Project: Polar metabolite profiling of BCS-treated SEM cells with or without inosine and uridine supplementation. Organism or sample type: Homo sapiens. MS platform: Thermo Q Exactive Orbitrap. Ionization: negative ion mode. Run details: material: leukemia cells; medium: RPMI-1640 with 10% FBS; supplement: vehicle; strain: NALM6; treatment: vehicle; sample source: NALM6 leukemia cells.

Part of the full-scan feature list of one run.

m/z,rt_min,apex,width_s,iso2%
287.058,6.35,4.1e5,21,-
531.116,6.35,3.9e5,16,-
421.054,6.35,3.3e5,16,-
159.031,6.35,2.5e5,43,-
475.089,6.35,2.5e5,20,-
151.062,6.35,2.4e5,21,-
307.037,6.35,2.4e5,13,-
478.088,6.35,1.7e5,16,-
278.013,6.35,1.5e5,8,-
592.121,6.35,1.4e5,6,-
203.995,6.35,1.4e5,14,-
679.019,6.35,1.3e5,21,-
523.074,6.36,8.7e5,31,-
323.043,6.36,4.5e5,21,-
152.986,6.36,2.7e5,15,-
223.025,6.36,1.4e5,14,-
87.009,6.38,1.4e6,12,-
172.034,6.38,5.7e5,21,-
453.089,6.38,3.8e5,14,-
515.088,6.38,2.8e5,16,-
398.058,6.38,2.7e5,20,-
241.036,6.38,1.9e5,22,-
214.037,6.38,1.6e5,16,-
181.026,6.38,1.0e5,12,-
201.041,6.40,1.2e6,38,-
243.051,6.40,1.1e6,24,-
476.085,6.40,1.0e6,16,-
479.085,6.40,5.0e5,24,-
593.117,6.40,4.4e5,15,-
242.177,6.40,4.2e5,81,-
183.031,6.40,3.8e5,24,-
178.993,6.40,2.5e5,59,-
118.016,6.40,1.3e5,10,-
575.107,6.42,7.8e5,15,-
87.885,6.42,3.0e5,12,-
522.077,6.42,2.9e5,16,-
378.970,6.42,2.5e5,41,-
574.110,6.42,2.1e5,12,-
427.940,6.42,2.0e5,23,-
173.047,6.42,1.8e5,22,-
213.041,6.42,1.6e5,21,-
701.026,6.42,1.5e5,17,-
269.131,6.42,1.2e5,15,-
541.084,6.42,1.1e5,16,-
411.047,6.42,1.0e5,15,-
141.021,6.44,9.5e5,30,-
138.003,6.44,7.3e5,31,-
217.036,6.44,4.4e5,31,-
295.885,6.44,3.9e5,29,-
419.065,6.44,3.7e5,17,-
538.085,6.44,1.8e5,9,-
325.067,6.44,1.4e5,9,-
389.017,6.44,1.3e5,22,-
435.059,6.44,1.1e5,14,-
488.097,6.44,1.1e5,7,-
143.073,6.44,7.7e4,6,-
215.020,6.46,1.2e6,17,-
401.057,6.46,6.2e5,31,-
297.883,6.46,3.7e5,22,-
157.124,6.46,3.7e5,80,-
394.761,6.46,2.7e5,32,-
379.978,6.46,2.6e5,31,-
191.040,6.46,2.5e5,25,-
191.057,6.46,2.1e5,15,-
846.592,6.46,1.9e5,30,-
340.204,6.46,1.7e5,36,-
480.088,6.46,1.6e5,10,-
210.984,6.46,1.6e5,24,-
100.012,6.46,1.5e5,41,-
571.076,6.46,1.4e5,13,-
605.003,6.46,1.4e5,15,-
260.049,6.46,1.3e5,15,-
320.063,6.46,1.1e5,9,-
366.987,6.46,1.1e5,14,-
719.037,6.48,2.7e5,34,-
391.068,6.48,2.1e5,23,-
139.005,6.48,2.0e5,25,-
440.086,6.48,1.7e5,27,-
441.052,6.48,1.6e5,16,-
338.973,6.48,1.1e5,13,-
86.033,6.48,1.1e5,12,-
505.064,6.50,1.3e6,20,-
131.036,6.50,1.1e6,14,-
408.047,6.50,7.5e5,30,-
424.053,6.50,3.9e5,20,-
504.067,6.50,3.4e5,19,-
225.041,6.50,2.4e5,22,-
520.075,6.50,2.0e5,14,-
821.577,6.50,1.7e5,32,-
171.140,6.50,1.5e5,23,-
249.026,6.50,1.1e5,5,-
325.184,6.52,1.1e6,87,-
625.951,6.52,5.5e5,23,-
403.555,6.52,2.5e5,36,-
330.052,6.52,1.7e5,14,-
389.053,6.52,1.4e5,19,-
278.983,6.52,1.3e5,15,-
294.179,6.52,8.6e4,12,-
257.031,6.54,4.9e5,13,-
380.986,6.54,3.9e5,37,-
249.062,6.54,3.4e5,26,-
390.049,6.54,2.9e5,40,-
129.032,6.54,1.6e5,32,-
199.026,6.54,1.6e5,31,-
519.079,6.54,1.3e5,8,-
503.085,6.54,1.2e5,19,-
459.059,6.54,1.2e5,21,-
335.016,6.54,1.1e5,21,-
144.003,6.54,8.7e4,10,-
255.233,6.56,1.2e6,80,-
433.043,6.56,4.3e5,13,-
820.574,6.56,3.3e5,53,-
331.067,6.56,2.4e5,37,-
808.122,6.56,2.3e5,21,-
291.008,6.56,1.8e5,27,-
322.998,6.56,1.8e5,15,-
164.990,6.56,1.7e5,25,-
207.031,6.56,1.5e5,21,-
132.869,6.56,1.3e5,17,-
391.088,6.58,2.2e5,26,-
221.031,6.58,1.5e5,23,-
451.090,6.58,1.4e5,20,-
432.047,6.58,1.3e5,9,-
251.077,6.58,1.3e5,22,-
404.088,6.58,1.2e5,22,-
251.997,6.58,1.2e5,15,-
427.958,6.58,1.1e5,7,-
199.992,6.58,1.1e5,12,-
140.037,6.58,9.4e4,16,-
425.057,6.60,5.5e5,16,-
349.058,6.60,4.0e5,26,-
422.003,6.60,3.4e5,28,-
427.054,6.60,2.9e5,14,-
325.998,6.60,2.8e5,17,-
152.982,6.60,1.8e5,25,-
382.063,6.60,1.8e5,22,-
428.932,6.60,1.7e5,15,-
118.006,6.60,1.5e5,9,-
153.032,6.60,1.5e5,39,-
549.986,6.60,1.4e5,8,-
345.028,6.60,1.2e5,16,-
766.544,6.60,1.1e5,6,-
129.026,6.60,1.1e5,9,-
120.071,6.60,9.3e4,9,-
274.980,6.60,9.0e4,5,-
331.048,6.62,4.2e5,28,-
173.083,6.62,4.1e5,15,-
408.059,6.62,3.0e5,21,-
127.041,6.62,1.9e5,26,-
361.078,6.62,1.2e5,30,-
409.026,6.62,1.1e5,12,-
87.009,6.63,1.6e6,8,-
226.997,6.63,1.4e6,23,-
227.202,6.63,1.8e5,61,-
377.072,6.63,1.8e5,19,-
111.021,6.63,1.8e5,27,-
848.606,6.63,1.7e5,24,-
109.042,6.63,1.5e5,24,-
421.079,6.63,1.4e5,15,-
152.037,6.63,1.2e5,37,-
368.967,6.63,1.1e5,9,-
365.072,6.63,1.0e5,21,-
228.994,6.65,5.2e5,21,-
208.987,6.65,3.0e5,31,-
287.052,6.65,2.9e5,12,-
381.032,6.65,2.2e5,28,-
389.073,6.65,1.3e5,13,-
443.068,6.65,1.1e5,8,-
181.027,6.65,9.7e4,9,-
334.998,6.65,9.2e4,6,-
350.054,6.67,6.5e5,21,-
410.075,6.67,2.0e5,7,-
409.079,6.67,1.7e5,12,-
334.058,6.67,1.4e5,16,-
448.078,6.67,1.4e5,24,-
509.096,6.67,1.3e5,6,-
173.027,6.67,9.3e4,8,-
318.052,6.67,8.7e4,7,-
305.041,6.67,7.3e4,7,-
405.085,6.69,5.1e5,23,-
162.042,6.69,4.7e5,39,-
413.075,6.69,4.2e5,9,-
379.069,6.69,3.0e5,14,-
465.106,6.69,2.3e5,7,-
393.049,6.69,1.8e5,16,-
145.052,6.69,1.7e5,19,-
393.981,6.69,1.4e5,10,-
210.034,6.69,1.2e5,19,-
134.049,6.69,1.1e5,9,-
397.080,6.69,9.7e4,12,-
131.019,6.69,9.3e4,9,-
435.095,6.69,8.4e4,5,-
226.013,6.69,6.7e4,14,-
395.063,6.71,1.6e6,9,-
88.004,6.71,1.2e6,34,-
167.022,6.71,9.4e5,15,-
477.069,6.71,4.7e5,47,-
433.079,6.71,4.1e5,26,-
256.237,6.71,2.4e5,37,-
100.986,6.71,1.7e5,36,-
